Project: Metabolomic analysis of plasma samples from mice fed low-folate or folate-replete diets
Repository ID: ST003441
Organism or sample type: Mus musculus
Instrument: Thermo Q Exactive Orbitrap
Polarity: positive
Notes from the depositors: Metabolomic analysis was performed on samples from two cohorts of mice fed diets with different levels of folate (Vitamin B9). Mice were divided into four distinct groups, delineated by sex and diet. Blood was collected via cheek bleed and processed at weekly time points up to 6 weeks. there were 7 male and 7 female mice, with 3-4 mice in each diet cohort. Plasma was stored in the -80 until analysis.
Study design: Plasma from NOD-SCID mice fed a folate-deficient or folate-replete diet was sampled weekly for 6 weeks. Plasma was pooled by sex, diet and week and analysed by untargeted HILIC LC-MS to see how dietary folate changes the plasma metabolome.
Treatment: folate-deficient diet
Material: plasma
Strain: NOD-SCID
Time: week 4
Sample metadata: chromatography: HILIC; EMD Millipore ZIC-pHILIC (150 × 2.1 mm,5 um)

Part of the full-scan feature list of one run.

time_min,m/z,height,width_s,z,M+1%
9.89,148.061,1.9e6,11,-,-
9.89,136.064,1.0e6,11,-,-
9.95,159.076,5.4e7,12,1,7
9.95,176.103,3.9e7,12,1,6
9.95,198.085,1.5e7,13,1,7
9.95,113.071,2.3e6,13,1,6
9.95,214.059,1.9e6,13,1,9
9.95,184.073,1.3e6,19,-,-
9.95,116.071,8.4e5,14,-,-
9.95,115.087,8.2e5,11,-,-
9.95,220.067,8.2e5,11,-,-
9.95,70.065,5.5e5,12,-,-
9.95,141.066,5.5e5,12,-,-
9.95,114.055,4.9e5,12,-,-
10.05,130.050,1.5e6,20,-,-
10.05,233.915,7.3e5,123,-,-
10.07,162.076,2.2e6,11,1,6
10.07,144.066,1.2e6,10,1,7
10.09,139.055,5.6e5,11,-,-
10.19,235.913,6.8e5,122,-,-
10.27,144.982,3.9e6,38,-,-
10.31,276.119,4.2e6,11,1,12
10.31,298.101,6.6e5,10,-,-
10.33,212.043,5.0e5,10,-,-
10.35,205.082,8.3e5,10,-,-
10.37,104.107,1.2e7,13,1,5
10.37,146.980,1.8e6,162,-,-
10.37,305.145,8.2e5,11,1,14
10.37,128.954,7.1e5,57,-,-
10.37,90.091,6.1e5,36,-,-
10.61,235.092,5.7e5,10,-,-
10.65,144.982,3.9e6,68,-,-
10.65,241.031,9.1e5,13,-,-
10.77,276.155,1.1e6,16,1,11
10.99,308.091,5.1e5,29,-,-
11.18,337.172,8.1e5,13,-,-
11.20,309.165,7.3e5,12,-,-
11.38,798.812,5.5e5,15,-,-
11.48,203.150,2.6e6,18,1,8
11.48,221.149,5.3e5,14,-,-
11.54,427.095,9.9e5,11,1,15
11.66,304.161,2.1e6,12,1,14
11.68,276.155,1.5e6,11,1,13
12.26,189.160,9.3e5,19,-,-
12.32,142.939,7.4e5,14,-,-
12.32,262.888,5.4e5,13,-,-
12.48,215.016,3.2e6,7,1,6
12.52,191.139,6.1e6,15,1,8
12.58,160.076,7.5e5,35,-,-
12.60,133.097,5.1e6,22,-,-
12.60,116.071,4.2e6,22,1,5
12.60,115.087,1.0e6,23,-,-
12.68,247.166,2.2e6,146,1,14
12.68,189.135,5.0e5,18,-,-
12.84,137.071,7.0e5,18,-,-
12.90,128.954,7.2e5,62,-,-
12.94,161.128,2.0e6,17,1,8
12.98,234.077,3.7e6,49,-,-
13.00,250.051,1.1e6,45,-,-
13.45,149.023,1.2e6,27,-,-
13.67,147.113,1.0e7,22,1,0
13.67,130.086,8.4e6,23,1,7
13.67,169.095,9.4e5,22,-,-
13.67,148.116,7.7e5,20,-,-
13.69,155.127,9.0e5,21,-,-
13.69,191.077,8.5e5,23,-,-
13.69,84.081,8.2e5,22,1,6
13.69,137.103,6.9e5,21,-,-
14.14,176.116,5.5e5,23,-,-
14.14,158.092,5.5e5,22,-,-
14.16,175.119,3.6e7,22,1,7
14.22,197.101,5.5e5,18,-,-
14.24,185.127,6.5e6,21,-,-
14.38,128.954,7.2e5,35,-,-
14.91,128.954,8.0e5,31,-,-
14.97,128.954,7.8e5,6,-,-
15.22,128.953,8.4e5,22,-,-
15.38,144.982,1.3e6,107,-,-
15.64,144.982,1.5e6,11,-,-
15.77,262.888,5.3e5,18,-,-
15.81,257.933,6.8e5,19,-,-
16.01,73.065,9.2e5,113,-,-
16.03,118.086,1.0e6,77,-,-
16.19,144.982,1.7e6,35,-,-
16.50,118.086,1.0e6,24,-,-
16.58,144.982,1.7e6,23,-,-
16.70,125.071,6.6e5,162,-,-
16.98,144.982,1.7e6,17,-,-
16.98,149.023,1.4e6,358,-,-
17.10,144.982,1.8e6,43,-,-
17.12,118.086,1.1e6,15,-,-
17.33,89.060,9.8e5,83,-,-
17.33,88.076,7.4e5,308,-,-
17.51,118.086,1.1e6,29,-,-
17.51,172.133,7.9e5,306,-,-
17.59,250.051,2.5e6,131,1,8
17.67,125.071,6.0e5,147,-,-
17.79,118.086,1.1e6,53,-,-
17.91,144.982,1.8e6,14,-,-
17.97,128.953,3.9e7,6,-,-
18.03,135.102,7.9e6,641,-,-
18.03,73.065,9.4e5,116,-,-
18.03,89.060,9.3e5,51,-,-
18.05,212.033,2.1e6,19,1,6
18.07,234.918,1.0e7,14,1,3
18.07,340.882,3.7e6,21,1,4
18.07,552.811,1.1e6,25,1,9
18.07,318.900,8.0e5,17,-,-
18.07,402.882,6.6e5,21,-,-
18.09,128.953,6.4e7,12,1,1
18.09,274.910,8.5e6,15,1,3
18.09,168.946,3.9e6,13,1,1
18.09,380.874,2.3e6,25,1,4
18.09,446.846,2.0e6,25,-,-
18.09,157.083,1.3e6,20,-,-
18.09,486.838,1.1e6,26,-,-
18.09,208.938,7.3e5,14,-,-
18.09,213.146,7.1e5,19,1,13
18.09,424.864,6.6e5,25,-,-
18.09,252.928,5.5e5,14,-,-
18.11,166.975,9.8e5,21,-,-
18.11,146.980,7.7e5,319,-,-
18.11,658.773,7.0e5,25,1,11
18.13,144.982,1.8e6,35,-,-
18.21,234.077,7.3e6,168,1,9
18.35,324.908,7.0e5,13,-,-
18.37,258.936,9.4e5,13,-,-
18.45,112.980,6.8e5,16,-,-
18.59,250.051,9.3e6,38,1,7
18.61,144.927,3.0e6,30,1,1
18.61,176.875,5.6e5,12,-,-
18.63,160.901,2.1e6,17,-,-
18.70,118.086,1.2e6,6,-,-
18.78,144.982,1.7e6,15,-,-
18.82,118.086,1.2e6,13,-,-
19.02,144.982,1.5e6,49,-,-
19.04,118.086,1.2e6,7,-,-
19.06,89.060,9.7e5,57,-,-
19.10,118.086,1.1e6,7,-,-
19.22,118.086,1.2e6,6,-,-
19.36,118.086,1.2e6,10,-,-
19.42,95.060,1.1e6,262,-,-
19.42,112.087,7.5e5,263,-,-
19.53,118.086,1.2e6,6,-,-
19.55,239.139,5.0e5,107,-,-
19.59,118.086,1.2e6,5,-,-
19.69,118.086,1.2e6,16,-,-
19.75,212.095,4.9e7,106,-,-
19.75,234.077,7.6e6,72,-,-
19.75,214.091,2.1e6,106,1,8
19.75,73.065,8.9e5,80,-,-
19.83,144.982,1.4e6,10,-,-
19.85,171.113,1.4e6,333,-,-
19.87,149.023,1.3e6,11,-,-
19.87,146.980,5.9e5,10,-,-
19.91,125.071,5.3e5,10,-,-
19.93,144.982,1.4e6,7,-,-
19.93,118.086,1.2e6,5,-,-
19.93,235.080,5.5e5,72,-,-
19.95,213.098,3.5e6,106,-,-
19.95,89.060,9.4e5,12,-,-
